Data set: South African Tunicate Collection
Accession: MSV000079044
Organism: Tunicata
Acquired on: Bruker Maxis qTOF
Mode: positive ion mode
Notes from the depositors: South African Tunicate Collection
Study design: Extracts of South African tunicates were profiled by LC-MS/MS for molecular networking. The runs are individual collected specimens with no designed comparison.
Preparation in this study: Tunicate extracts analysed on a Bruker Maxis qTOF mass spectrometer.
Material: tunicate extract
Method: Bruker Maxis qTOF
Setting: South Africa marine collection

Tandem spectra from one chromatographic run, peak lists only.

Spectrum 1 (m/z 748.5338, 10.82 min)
Peak m/z:
119.0823,125.0042,157.1099,164.0052,184.0738,185.0770,186.0746,233.0829,316.1549,320.2547,334.1638,352.1698,359.2529,359.2947,360.2575,361.2714,390.2737,392.2908,393.2972,408.2372,415.1806,483.2657,484.2864,488.4011,500.3940,501.3991,528.3016,608.5239,609.5230,610.5312,703.4814,744.6544,745.5018,746.5054,746.6145,748.5311
Abundance:
4,4,4,3,56,4,3,3,4,3,6,3,11,4,3,4,5,5,3,3,2,4,3,3,10,3,3,3,6,3,3,3,4,12,5,100

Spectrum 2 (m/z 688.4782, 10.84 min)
Peak m/z:
159.0784,177.0904,187.0750,189.0910,205.0860,206.0856,207.1019,215.0706,223.0972,233.0810,234.0841,251.0918,252.0950,269.1022,270.1056,308.1508,325.1645,347.1422,437.2882,459.2695,464.2274,497.3101,516.3287,519.2915,571.3970,572.3948,574.3350,575.3422,576.3474,579.3112,609.4330,628.4506,631.4147,632.4221,686.4605,688.4755
Abundance:
7,6,12,7,29,4,3,7,18,34,4,100,10,42,5,4,15,3,3,10,4,4,6,17,7,5,3,4,6,9,3,4,19,8,22,57

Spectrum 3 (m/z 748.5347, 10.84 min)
Peak m/z:
125.0004,131.0846,143.0864,149.1294,163.1217,184.0734,236.1501,269.1018,288.1642,310.3065,325.2524,333.1579,334.1620,335.1689,359.2589,361.2707,392.2887,393.2950,406.2169,408.2383,416.2219,437.2885,480.3016,482.3945,488.4030,500.4027,501.3983,609.5255,610.5294,703.4772,734.5471,745.4011,745.5593,745.6089,746.5049,748.5312
Abundance:
7,7,7,5,6,88,6,5,17,5,6,6,11,5,23,13,25,6,5,6,5,7,5,5,13,6,8,9,11,6,7,6,5,5,18,100

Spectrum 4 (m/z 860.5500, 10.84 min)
Peak m/z:
184.0734,185.0749,195.0964,247.1465,251.0954,259.1703,303.1195,314.1691,330.1789,360.1811,376.1733,378.1992,379.1958,382.2753,415.1758,416.1729,453.2561,471.2275,472.2320,527.2978,528.3029,563.2235,569.3626,626.3601,637.3086,686.3745,693.3542,732.4155,738.4821,749.4252,750.4244,800.5236,801.5317,856.5701,858.5422,860.5493
Abundance:
30,10,13,8,10,10,12,8,12,12,10,26,10,8,19,9,8,9,12,11,13,11,8,10,8,8,9,8,9,18,8,17,21,10,19,100

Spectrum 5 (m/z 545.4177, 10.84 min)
Peak m/z:
107.0886,199.0876,276.1183,283.1974,333.1699,334.1756,419.2730,467.8067,542.4891,543.4072,543.5317,545.4176
Abundance:
4,3,4,3,5,4,6,4,3,6,3,100

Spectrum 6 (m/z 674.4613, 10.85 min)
Peak m/z:
115.0859,133.0856,142.0582,147.0832,166.0974,172.7939,177.1124,184.0749,199.0934,207.1413,234.0852,250.1431,264.2681,284.1516,287.1404,293.1715,294.1328,294.1805,311.1128,311.2533,325.1663,326.1658,327.1666,335.2145,340.2135,383.2147,421.2541,477.3210,529.3693,535.4819,611.4611,658.5114,671.4557,672.4666,672.5433,674.4587
Abundance:
26,17,13,7,8,11,7,13,7,16,8,16,7,7,10,32,14,7,10,15,11,13,12,9,7,10,22,12,13,10,16,10,11,10,30,100

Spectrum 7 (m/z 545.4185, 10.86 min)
Peak m/z:
116.0740,129.0682,142.0620,157.0950,159.1281,239.1704,253.1891,293.1338,304.2319,311.2075,381.3405,382.3470,419.2854,420.2777,452.2912,467.8039,530.4574,531.4601,542.8583,543.3871,543.4380,545.4161
Abundance:
3,2,3,4,3,3,3,7,2,3,3,3,6,4,3,6,3,2,2,4,2,100

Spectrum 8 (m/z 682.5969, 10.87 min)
Peak m/z:
131.0856,143.0840,187.0719,205.0887,223.1003,233.0798,238.0675,242.1156,244.1344,251.0916,252.0922,260.1253,269.1019,270.1061,288.1207,290.1389,306.1382,308.1476,325.1653,339.2503,382.2218,385.1770,437.2901,494.3472,497.3043,514.3080,574.3385,609.4357,626.4297,628.4442,678.5027,679.4352,679.5027,680.5026,680.5786,682.5947
Abundance:
22,22,27,36,16,23,21,20,27,66,17,22,100,19,21,20,28,44,83,16,19,17,39,68,36,17,17,27,36,23,28,19,71,20,41,96

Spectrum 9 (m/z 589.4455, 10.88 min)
Peak m/z:
111.0429,112.0575,137.0596,147.0410,149.0616,156.0756,165.0558,175.0353,176.0437,186.0842,193.0523,199.1002,207.1378,211.0604,212.0656,215.0875,267.1229,285.1245,294.1247,302.2457,335.2198,352.2591,364.1854,403.2314,419.2419,421.3172,463.2970,475.3044,479.2608,531.3668,559.3181,573.2651,586.3914,586.5607,587.4346,589.4445
Abundance:
2,2,2,2,2,2,3,1,2,1,4,1,2,4,1,1,1,2,1,2,3,2,2,2,3,2,3,2,3,3,2,2,2,2,2,100

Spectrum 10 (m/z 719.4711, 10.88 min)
Peak m/z:
109.1055,133.0985,153.0925,170.0919,184.0736,189.1637,197.1290,210.1194,246.2156,267.0881,286.2808,359.2675,361.2743,364.2606,384.7734,421.1621,477.2016,482.2716,484.2823,495.2299,533.2653,549.3377,550.3379,581.4835,583.5045,589.3212,607.3427,608.3460,645.4052,704.6526,715.5187,716.4978,716.5737,716.8687,717.5887,719.4689
Abundance:
6,10,6,6,67,9,8,6,6,9,6,14,25,20,7,6,8,8,7,11,12,14,7,14,9,8,18,8,7,6,9,10,12,7,37,100

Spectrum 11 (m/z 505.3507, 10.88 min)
Peak m/z:
191.1811,243.1194,337.0861,380.4709,393.2309,502.3901,503.3932,505.3492
Abundance:
5,8,6,8,5,10,7,100

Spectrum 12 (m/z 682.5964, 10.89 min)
Peak m/z:
144.0992,184.0728,187.0753,205.0857,207.1033,232.1334,233.0808,234.1486,244.1377,251.0916,262.1436,269.1000,288.1227,290.1396,306.1310,308.1497,309.1477,311.2253,325.1664,361.3255,437.2851,494.3485,495.3466,497.3053,514.3107,519.3621,574.3412,606.4694,609.4406,626.4375,678.5257,679.4993,679.6016,680.5068,680.5892,682.5953
Abundance:
26,30,25,19,19,25,32,27,41,47,59,52,51,31,35,45,26,21,48,20,29,33,28,26,41,21,26,26,23,28,21,80,22,23,44,100

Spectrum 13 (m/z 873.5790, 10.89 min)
Peak m/z:
184.0747,207.1320,232.1379,285.1177,308.1671,323.7083,326.1731,332.1513,344.1852,354.1672,355.1789,364.2157,372.1809,373.1873,374.1816,390.1910,391.1905,423.2759,446.2505,468.2825,480.3276,592.2630,593.2794,605.4100,700.4052,701.4333,752.4960,752.5347,791.5721,792.5765,812.5287,813.5521,814.5629,842.6298,869.5853,871.5725
Abundance:
97,26,21,23,23,25,64,21,70,25,19,26,87,59,25,93,28,24,25,24,22,39,50,20,32,27,41,34,28,39,88,100,38,22,29,31

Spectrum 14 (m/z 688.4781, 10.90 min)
Peak m/z:
187.0767,189.0913,205.0858,206.0903,216.1397,223.0987,233.0814,244.1347,251.0920,252.0951,262.1444,269.1028,270.1077,290.1394,305.1726,308.1499,309.1533,311.1104,325.1615,404.2067,407.1671,459.2713,516.3303,517.3346,519.2909,520.2983,571.3994,576.3478,577.3565,628.4548,629.4553,630.4630,631.4199,632.4375,686.4587,688.4764
Abundance:
3,4,14,3,3,4,12,6,55,4,6,24,5,6,5,16,4,3,4,4,4,4,20,5,7,3,4,9,6,20,7,3,9,3,13,100

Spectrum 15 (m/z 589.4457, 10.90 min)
Peak m/z:
123.0462,127.0383,137.0550,142.0577,156.0766,165.0553,170.0896,179.0731,183.0728,186.0915,193.0493,200.0932,211.0610,218.0341,227.0825,243.1235,267.1223,313.2153,334.2351,335.2236,337.1609,352.2496,419.2447,434.1047,463.3015,501.3708,509.3836,531.3679,557.5703,585.5895,587.0169,587.3749,587.4167,587.5001,587.5654,589.4429
Abundance:
1,2,1,1,2,4,1,1,1,3,2,1,3,1,1,1,1,1,2,2,3,1,2,1,4,1,2,1,1,1,1,1,2,2,1,100

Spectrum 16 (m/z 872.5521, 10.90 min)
Peak m/z:
184.0752,298.1799,308.1581,326.1721,344.1873,345.1819,372.1789,374.1884,390.1918,391.1911,400.2596,405.2457,408.2047,446.2460,483.2252,506.2722,507.2743,508.3174,593.2754,619.4340,640.3790,641.3817,701.4008,701.4396,752.5031,753.5375,791.5631,810.5949,812.5290,813.5466,814.5516,815.5377,840.5681,868.5988,870.5695,872.5508
Abundance:
8,4,5,8,11,5,14,4,19,6,4,6,5,8,4,4,4,5,7,6,4,4,4,5,4,6,6,6,12,22,10,4,5,4,5,100

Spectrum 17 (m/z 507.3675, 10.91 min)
Peak m/z:
156.1070,240.9135,306.8118,318.7943,395.2401,396.2391,485.8104,503.8205,505.3426,505.4129,507.3646
Abundance:
5,3,3,3,3,4,6,5,17,4,100

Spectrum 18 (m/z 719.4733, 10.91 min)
Peak m/z:
119.0845,121.1014,124.9986,159.0704,183.1966,184.0747,185.1047,207.1086,262.2552,264.2764,266.2924,269.2233,283.2907,288.1991,359.2625,361.2734,364.2626,365.2909,495.2299,533.2722,535.5017,536.4886,547.1890,581.4937,583.5078,607.3452,697.5419,698.5435,700.5558,715.5369,716.5093,716.5777,716.6555,717.5143,717.5825,719.4685
Abundance:
9,8,10,8,8,77,9,7,18,14,12,11,8,8,17,28,14,8,8,8,9,9,8,11,14,17,11,13,8,12,13,15,11,15,30,100

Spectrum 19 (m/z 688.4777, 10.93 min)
Peak m/z:
187.0752,189.0920,205.0872,223.0968,233.0816,234.1461,244.1320,251.0917,252.0963,262.1434,263.1418,269.0990,280.1553,290.1400,307.1542,308.1481,309.1537,311.1197,325.1586,400.2399,407.1725,433.2525,497.3094,516.3287,517.3309,519.2886,576.3469,577.3658,579.3174,610.4675,626.4306,628.4531,629.4595,631.4211,686.4615,688.4760
Abundance:
4,2,12,4,10,2,6,37,3,4,3,6,3,2,3,9,3,3,4,3,2,3,3,12,4,3,8,3,3,3,3,13,5,5,13,100

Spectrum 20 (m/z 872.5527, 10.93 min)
Peak m/z:
184.0722,260.1510,280.1683,282.1903,308.1643,326.1758,327.1765,336.1609,344.1857,354.1732,372.1842,373.1818,390.1900,408.2030,446.2481,447.2587,461.2995,464.2654,534.2633,593.2681,605.4042,640.3820,641.3812,700.4144,701.4045,731.5533,752.5026,792.5848,810.5992,812.5262,813.5500,814.5626,815.5634,816.5232,870.5782,872.5502
Abundance:
11,3,3,4,4,11,4,5,9,10,12,3,14,4,3,3,3,3,3,3,3,3,3,5,3,3,6,4,3,13,6,5,3,3,4,100

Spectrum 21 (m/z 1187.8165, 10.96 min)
Peak m/z:
225.0699,545.3810,601.4321,602.4338,602.5071,603.4416,605.4023,606.4053,607.4106,608.4138
Abundance:
2,2,3,11,2,6,100,31,13,4

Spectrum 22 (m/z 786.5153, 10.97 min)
Peak m/z:
184.0738,185.0775,254.1538,255.1420,256.1702,272.1631,273.1562,282.1489,283.1508,300.1610,301.1631,305.1459,310.1418,318.1698,319.1743,328.1529,329.1587,346.1664,347.1675,364.1734,365.1785,374.2348,420.2417,502.2428,531.2896,554.3425,593.4152,614.3658,615.3720,666.4716,667.4721,674.3851,726.4907,727.4968,728.4978,786.5135
Abundance:
15,2,7,3,2,6,2,8,2,14,5,2,2,14,3,7,3,35,8,7,4,3,2,3,2,5,2,7,4,6,2,8,19,11,5,100

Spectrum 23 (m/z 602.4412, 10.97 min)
Peak m/z:
133.0660,151.0730,161.0590,162.0645,163.0752,179.0703,181.0880,189.0542,197.0796,207.0656,208.0688,225.0758,226.0809,227.0882,281.1407,299.1489,321.1303,376.1740,378.1890,381.1565,411.2736,412.2773,433.2554,434.2554,488.2983,489.2993,490.3126,491.3143,493.2721,494.2800,523.4007,545.3820,546.3826,600.4233,600.4951,602.4385
Abundance:
5,3,19,3,2,20,2,8,4,40,3,58,5,2,7,6,5,5,6,3,10,5,21,3,6,3,21,6,11,3,4,14,5,29,3,100

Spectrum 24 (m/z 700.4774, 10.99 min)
Peak m/z:
184.0750,219.1015,228.1379,246.1467,247.1508,249.0813,256.1331,257.1385,261.1079,265.1119,267.0838,274.1439,284.1308,285.0956,292.1551,302.1377,303.1446,317.1739,320.1498,321.1537,346.1567,416.2069,472.2625,528.3273,529.3314,588.3517,589.3472,640.4557,641.4610,642.4627,696.6129,697.5057,697.6183,698.5076,698.6258,700.4747
Abundance:
3,3,5,6,2,2,8,3,2,6,2,9,3,2,3,8,3,3,28,5,3,6,2,11,7,11,3,16,7,3,4,2,4,3,3,100

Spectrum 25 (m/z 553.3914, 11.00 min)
Peak m/z:
176.1486,458.3600,511.2966,550.4699,550.6274,551.3898,551.5209,551.6365,553.3899
Abundance:
8,10,11,6,9,7,7,14,100

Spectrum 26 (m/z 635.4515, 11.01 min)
Peak m/z:
186.1045,264.2667,268.2630,335.1926,365.1913,409.1827,411.1948,412.2096,460.3010,493.3562,505.3055,521.2971,522.3057,523.3194,524.3204,525.3333,619.5315,632.5101,633.3432,633.4417,635.4490
Abundance:
6,5,5,4,4,7,13,4,5,6,5,5,5,15,7,4,4,4,6,56,100

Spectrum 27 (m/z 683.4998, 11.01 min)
Peak m/z:
115.0820,214.1218,222.1534,244.1108,246.1488,260.1277,260.1735,278.1390,306.1358,308.1494,322.1610,325.1656,335.2183,336.2162,355.1650,358.1960,391.2746,407.2418,430.2905,433.2395,436.2746,494.3036,494.3534,514.3104,519.3677,520.3684,571.3825,574.3198,609.4207,626.4331,680.5840,680.6756,681.4165,681.5126,681.5720,683.4927
Abundance:
6,7,5,7,9,12,8,12,14,5,8,8,25,6,7,9,5,9,8,5,7,6,6,16,57,12,8,7,6,15,29,8,6,7,10,100

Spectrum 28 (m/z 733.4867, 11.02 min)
Peak m/z:
137.0985,143.0890,146.9810,181.0488,184.0732,197.0790,207.1046,217.0845,235.0948,236.1434,251.0941,271.0858,279.0877,280.0883,293.2853,297.0942,320.1506,359.2602,360.2663,394.2249,431.2106,449.2141,474.3821,495.3324,506.3366,561.3401,562.3402,618.3948,619.3954,621.3568,622.3613,673.4667,674.4753,730.5164,731.5227,733.4866
Abundance:
3,4,4,5,41,4,4,4,6,5,4,4,8,6,5,6,4,4,4,5,4,16,4,4,3,43,11,4,5,13,7,9,7,14,12,100

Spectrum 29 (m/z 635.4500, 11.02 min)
Peak m/z:
133.0997,178.1259,279.0451,391.1714,393.1894,394.1879,409.1879,410.1891,459.3159,477.3119,491.4436,521.3076,522.3213,523.3244,524.3227,620.6044,632.4541,632.5463,633.4361,635.4518
Abundance:
7,8,6,7,6,9,18,13,8,5,7,18,14,24,9,5,14,7,100,99

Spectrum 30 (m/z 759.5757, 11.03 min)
Peak m/z:
95.0961,104.1025,120.9662,124.9972,147.9905,184.0737,300.1568,302.1440,320.1459,334.2713,337.1091,346.1646,364.1688,403.2267,411.1942,494.3139,500.3868,517.3097,519.3632,535.2695,535.3264,536.2753,583.3535,592.3802,600.4727,647.4514,648.4459,649.4440,755.5762,755.6683,756.5312,756.6110,757.4553,757.4995,757.5560,759.5742
Abundance:
6,5,5,5,6,42,5,5,5,6,6,7,6,5,6,6,5,4,7,4,19,4,4,8,5,26,4,10,6,6,6,7,5,5,9,100

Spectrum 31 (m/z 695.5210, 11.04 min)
Peak m/z:
173.0590,228.1394,231.1348,246.1488,247.1561,256.1332,258.1510,262.2532,274.1432,275.1443,284.1260,292.1523,302.1394,317.1725,320.1496,321.1532,376.2074,394.2218,395.2247,416.2022,445.2570,506.3480,507.3568,518.4915,528.3316,588.3527,618.4729,640.4567,678.4862,680.5352,691.4435,691.5213,692.4481,692.5138,692.5829,693.5189
Abundance:
8,22,7,27,8,52,8,23,61,8,21,39,56,10,100,24,15,27,10,18,11,41,11,11,68,36,16,66,9,9,7,9,20,16,9,12

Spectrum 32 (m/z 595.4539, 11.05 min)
Peak m/z:
135.0545,175.0898,207.0750,216.1005,262.1051,264.1224,282.1381,283.2566,290.2534,294.1310,299.0610,299.1594,310.3162,311.3060,313.1989,338.1943,342.6968,355.0728,411.2702,455.3523,518.2999,523.4003,592.3829,592.5256,593.4393,593.5098,593.8224,595.4557
Abundance:
6,5,6,4,8,8,6,5,5,6,7,7,4,8,10,4,6,7,5,4,6,5,5,4,8,4,7,100

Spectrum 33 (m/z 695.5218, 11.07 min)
Peak m/z:
115.0884,184.0756,216.1007,228.1378,230.1590,246.1517,248.1449,256.1331,258.1543,262.2555,274.1434,284.1252,292.1567,302.1391,320.1497,321.1556,376.2120,394.2209,416.1973,445.2512,474.4162,484.3547,506.3494,507.3506,528.3330,529.3420,588.3522,618.4668,636.4786,637.4868,640.4557,691.5084,692.5114,693.4590,693.5084,693.5794
Abundance:
15,10,9,26,9,24,10,54,9,16,46,14,28,25,100,12,12,11,16,13,15,9,46,13,56,11,39,11,11,9,76,9,20,11,17,11

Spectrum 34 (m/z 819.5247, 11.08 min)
Peak m/z:
146.9818,155.1046,184.0723,185.0764,196.0747,230.9903,231.1031,255.2708,313.2755,323.1133,325.1262,341.0467,431.2518,441.1939,509.3328,519.3666,533.2913,535.2451,587.3572,591.4911,592.4883,593.5107,637.5197,638.5143,647.3760,648.3867,699.4861,700.4820,707.3956,759.5114,760.5064,806.5776,815.5807,816.5627,817.5241,819.5210
Abundance:
10,6,56,7,11,6,5,6,6,12,13,10,5,6,6,27,10,9,10,26,10,6,12,13,10,15,5,10,8,20,15,7,8,21,21,100

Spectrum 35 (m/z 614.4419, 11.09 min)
Peak m/z:
113.1317,119.0876,133.0985,149.0617,165.0911,185.1398,193.0867,210.0734,221.0420,221.0782,238.0756,239.0530,245.1963,255.8703,295.1515,302.2800,316.1212,372.1769,384.0834,390.1905,391.1925,391.2721,428.2400,429.2414,446.2529,447.2596,477.3219,502.3131,502.3887,503.1564,503.3199,504.3190,587.4357,594.2825,612.5831,614.4403
Abundance:
1,1,2,2,2,2,2,2,2,2,1,2,2,2,3,3,2,6,1,20,4,1,2,1,2,2,1,27,1,1,15,3,2,2,2,100

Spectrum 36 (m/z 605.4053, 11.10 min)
Peak m/z:
122.0324,124.9230,127.1423,133.0603,147.1172,161.0639,162.1022,177.1265,193.1148,202.1216,204.1376,207.0733,209.1259,222.1203,225.0753,230.1122,248.1042,266.1366,276.1257,294.1328,350.1996,351.2005,378.1991,433.2496,462.3293,463.2950,475.2720,494.2811,517.0325,519.3459,545.4003,592.4587,602.4314,603.3730,603.4587,605.4012
Abundance:
8,9,7,8,7,6,7,11,11,12,15,16,6,8,7,5,7,5,12,19,23,6,5,10,7,6,8,9,7,7,10,5,25,37,100,54

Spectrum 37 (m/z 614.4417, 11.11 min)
Peak m/z:
239.0947,303.2877,316.1184,334.1266,372.1746,390.1903,391.1924,392.1996,428.2436,446.2494,447.2507,448.2572,502.3154,503.3165,504.3210,507.2888,558.3719,614.4406
Abundance:
1,2,2,1,2,14,4,1,2,3,1,1,31,10,3,1,1,100

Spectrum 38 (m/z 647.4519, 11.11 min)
Peak m/z:
115.0863,116.0746,243.1176,251.1461,279.0857,297.0914,384.3021,405.1900,423.2000,424.2024,517.3158,518.3282,520.3350,534.3381,535.2650,535.3237,536.3244,537.3398,589.4447,627.5212,644.4478,644.4851,645.1344,645.4028,645.4955,645.6346,647.4503
Abundance:
1,1,1,1,1,1,1,1,5,2,3,1,1,1,1,14,6,2,1,1,1,1,1,1,2,1,100

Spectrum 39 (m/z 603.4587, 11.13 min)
Peak m/z:
133.1071,177.0886,225.0729,291.1745,291.1982,324.3674,337.2314,394.3793,433.2625,455.3311,523.2879,583.4474,588.5279,600.4344,601.2811,601.4666,603.4584
Abundance:
8,7,18,7,9,7,10,7,12,9,8,7,9,6,5,13,100

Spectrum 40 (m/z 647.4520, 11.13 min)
Peak m/z:
115.0853,117.0726,186.0900,190.1690,255.0680,279.1632,293.0604,294.0733,311.0709,333.2946,352.2884,362.1920,375.6761,378.2924,405.1853,406.1872,423.2001,424.2026,425.2008,427.0643,507.4381,517.3083,518.3102,521.3477,535.3245,536.3270,537.3307,548.3873,561.3806,564.1475,602.4069,627.4850,640.0021,644.5345,645.4899,647.4494
Abundance:
2,1,1,1,1,1,2,1,2,1,1,1,1,1,3,1,9,1,1,1,1,3,1,1,25,9,2,1,1,1,1,1,1,1,2,100
